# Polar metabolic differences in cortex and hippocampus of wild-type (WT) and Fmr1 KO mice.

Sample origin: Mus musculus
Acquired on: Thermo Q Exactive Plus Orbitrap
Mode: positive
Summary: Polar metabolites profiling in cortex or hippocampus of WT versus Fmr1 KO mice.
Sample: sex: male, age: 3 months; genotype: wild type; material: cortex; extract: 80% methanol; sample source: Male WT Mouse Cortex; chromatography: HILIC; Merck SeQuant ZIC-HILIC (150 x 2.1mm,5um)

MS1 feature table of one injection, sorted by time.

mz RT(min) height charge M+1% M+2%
171.156 0.15 4.5e4 - - -
87.045 0.17 3.4e5 - - -
166.072 0.17 3.5e4 - - -
82.066 0.17 3.0e4 - - -
148.087 0.17 2.7e4 - - -
164.093 0.17 2.6e4 - - -
391.284 0.17 2.6e4 - - -
79.042 0.20 2.5e4 - - -
226.107 0.20 2.4e4 - - -
171.157 0.22 5.2e4 - - -
212.106 0.22 4.6e4 - - -
216.123 0.22 2.1e4 - - -
384.039 0.29 3.2e4 - - -
111.081 0.29 2.4e4 - - -
173.165 0.29 2.4e4 - - -
278.038 0.32 3.6e5 - - -
236.028 0.32 2.4e5 - - -
369.084 0.32 2.1e5 - - -
411.094 0.32 1.7e5 - - -
423.130 0.32 1.6e5 - - -
280.036 0.32 1.6e5 - - -
290.074 0.32 1.3e5 - - -
381.120 0.32 1.3e5 - - -
327.073 0.32 1.3e5 - - -
371.081 0.32 1.1e5 - - -
238.026 0.32 9.6e4 - - -
425.128 0.32 8.9e4 - - -
159.075 0.32 8.2e4 - - -
332.185 0.32 3.8e4 - - -
174.091 0.32 3.5e4 - - -
254.248 0.32 2.5e4 - - -
176.143 0.32 2.3e4 - - -
198.149 0.34 2.9e4 - - -
150.103 0.34 2.3e4 - - -
396.916 0.34 2.1e4 - - -
283.175 0.37 2.1e4 - - -
103.956 0.39 6.3e5 - - -
88.022 0.39 4.0e5 - - -
224.914 0.39 3.1e5 - - -
226.912 0.39 2.6e5 - - -
73.077 0.39 1.7e5 - - -
158.083 0.39 1.2e5 - - -
445.408 0.39 5.6e4 - - -
145.979 0.39 5.5e4 - - -
266.284 0.39 4.6e4 - - -
186.149 0.39 3.4e4 - - -
240.232 0.39 3.2e4 - - -
97.040 0.39 3.1e4 - - -
90.018 0.39 2.9e4 - - -
133.086 0.39 2.6e4 - - -
256.169 0.39 2.5e4 - - -
330.073 0.39 2.4e4 - - -
204.123 0.39 2.4e4 - - -
208.133 0.39 2.3e4 - - -
327.253 0.42 3.6e4 - - -
137.096 0.42 3.5e4 - - -
285.200 0.42 3.0e4 - - -
103.087 0.42 2.6e4 - - -
137.082 0.42 2.4e4 - - -
295.227 0.44 2.8e4 - - -
167.093 0.44 2.4e4 - - -
115.063 0.46 2.7e4 - - -
171.145 0.49 7.4e4 - - -
173.081 0.49 3.4e4 - - -
121.101 0.49 2.4e4 - - -
105.954 0.51 2.0e5 - - -
224.914 0.51 1.8e5 - - -
226.913 0.51 1.6e5 - - -
235.169 0.51 3.0e4 - - -
246.133 0.51 2.5e4 - - -
209.154 0.51 2.3e4 - - -
278.038 0.54 2.5e5 - - -
274.097 0.54 9.7e4 - - -
129.048 0.54 8.5e4 - - -
215.094 0.54 4.0e4 - - -
160.170 0.54 3.6e4 - - -
222.116 0.54 3.0e4 - - -
264.195 0.54 2.6e4 - - -
153.066 0.54 2.4e4 - - -
105.045 0.54 2.2e4 - - -
149.074 0.56 8.6e4 - - -
174.091 0.56 7.7e4 - - -
212.085 0.56 5.8e4 - - -
172.076 0.56 5.4e4 - - -
165.048 0.56 3.2e4 - - -
148.112 0.56 3.1e4 - - -
391.284 0.56 2.6e4 - - -
171.156 0.59 4.3e4 - - -
87.056 0.59 2.3e4 - - -
92.037 0.61 4.8e5 - - -
145.097 0.61 2.4e4 - - -
194.137 0.61 2.1e4 - - -
86.061 0.66 4.7e5 - - -
118.069 0.66 3.0e4 - - -
295.226 0.66 2.7e4 - - -
183.070 0.66 2.1e4 - - -
88.022 0.68 4.3e5 - - -
156.081 0.68 1.5e5 - - -
88.113 0.68 7.0e4 - - -
203.121 0.71 5.8e4 - - -
92.058 0.71 4.1e4 - - -
140.107 0.71 3.2e4 - - -
242.158 0.71 3.1e4 - - -
179.107 0.71 2.1e4 - - -
103.087 0.73 2.9e4 - - -
224.914 0.76 2.5e5 - - -
226.913 0.76 2.0e5 - - -
137.096 0.76 3.2e4 - - -
168.069 0.78 7.1e5 - - -
172.112 0.78 5.9e5 - - -
278.038 0.78 5.6e5 - - -
114.128 0.78 4.0e5 - - -
105.954 0.78 4.0e5 - - -
98.072 0.78 4.0e5 - - -
97.076 0.78 3.9e5 - - -
73.077 0.78 3.5e5 - - -
156.042 0.78 3.3e5 - - -
236.028 0.78 3.0e5 - - -
112.087 0.78 2.8e5 - - -
115.087 0.78 2.5e5 - - -
243.185 0.78 2.5e5 - - -
74.072 0.78 2.4e5 - - -
198.128 0.78 2.2e5 - - -
290.074 0.78 2.2e5 - - -
280.036 0.78 2.0e5 - - -
200.143 0.78 2.0e5 - - -
198.079 0.78 1.9e5 - - -
131.064 0.78 1.8e5 - - -
411.094 0.78 1.7e5 - - -
274.097 0.78 1.7e5 - - -
183.095 0.78 1.7e5 - - -
127.123 0.78 1.7e5 - - -
85.077 0.78 1.6e5 - - -
232.040 0.78 1.6e5 - - -
121.966 0.78 1.5e5 - - -
206.025 0.78 1.4e5 - - -
238.026 0.78 1.3e5 - - -
153.139 0.78 1.1e5 - - -
292.073 0.78 1.1e5 - - -
101.108 0.78 1.1e5 - - -
140.082 0.78 1.1e5 - - -
141.139 0.78 1.0e5 - - -
413.092 0.78 1.0e5 - - -
122.071 0.78 1.0e5 - - -
136.087 0.78 9.6e4 - - -
173.074 0.78 9.1e4 - - -
202.123 0.78 8.6e4 - - -
410.275 0.78 8.2e4 - - -
530.529 0.78 7.6e4 - - -
164.136 0.78 6.3e4 - - -
470.420 0.78 6.0e4 - - -
166.072 0.78 5.9e4 - - -
163.098 0.78 5.6e4 - - -
550.628 0.78 5.0e4 - - -
154.098 0.78 4.7e4 - - -
137.065 0.78 4.7e4 - - -
140.071 0.78 4.7e4 - - -
160.170 0.78 4.6e4 - - -
187.107 0.78 4.6e4 - - -
187.144 0.78 4.5e4 - - -
126.103 0.78 4.4e4 - - -
138.066 0.78 4.4e4 - - -
214.216 0.78 4.2e4 - - -
133.086 0.78 4.1e4 - - -
304.175 0.78 3.7e4 - - -
281.247 0.78 3.7e4 - - -
167.093 0.78 3.7e4 - - -
184.170 0.78 3.6e4 - - -
242.247 0.78 3.6e4 - - -
108.056 0.78 3.6e4 - - -
240.232 0.78 3.3e4 - - -
109.065 0.78 3.3e4 - - -
270.243 0.78 3.2e4 - - -
201.204 0.78 3.0e4 - - -
291.253 0.78 3.0e4 - - -
179.118 0.78 3.0e4 - - -
165.139 0.78 3.0e4 - - -
181.060 0.78 3.0e4 - - -
161.111 0.78 2.9e4 - - -
294.254 0.80 4.5e4 - - -
184.189 0.80 3.3e4 - - -
214.180 0.80 3.1e4 - - -
188.092 0.83 2.9e4 - - -
167.107 0.83 2.9e4 - - -
176.143 0.83 2.8e4 - - -
295.226 0.83 2.8e4 - - -
435.167 0.85 4.5e5 1 17 49
423.130 0.85 3.1e5 - - -
191.085 0.85 2.5e5 - - -
444.404 0.85 2.0e5 1 29 -
369.084 0.85 1.9e5 - - -
381.120 0.85 1.7e5 - - -
425.128 0.85 1.7e5 - - -
133.076 0.85 1.4e5 - - -
213.138 0.85 1.4e5 - - -
327.073 0.85 1.3e5 - - -
352.182 0.85 1.1e5 - - -
463.198 0.85 1.1e5 - - -
182.190 0.85 1.0e5 - - -
229.170 0.85 1.0e5 - - -
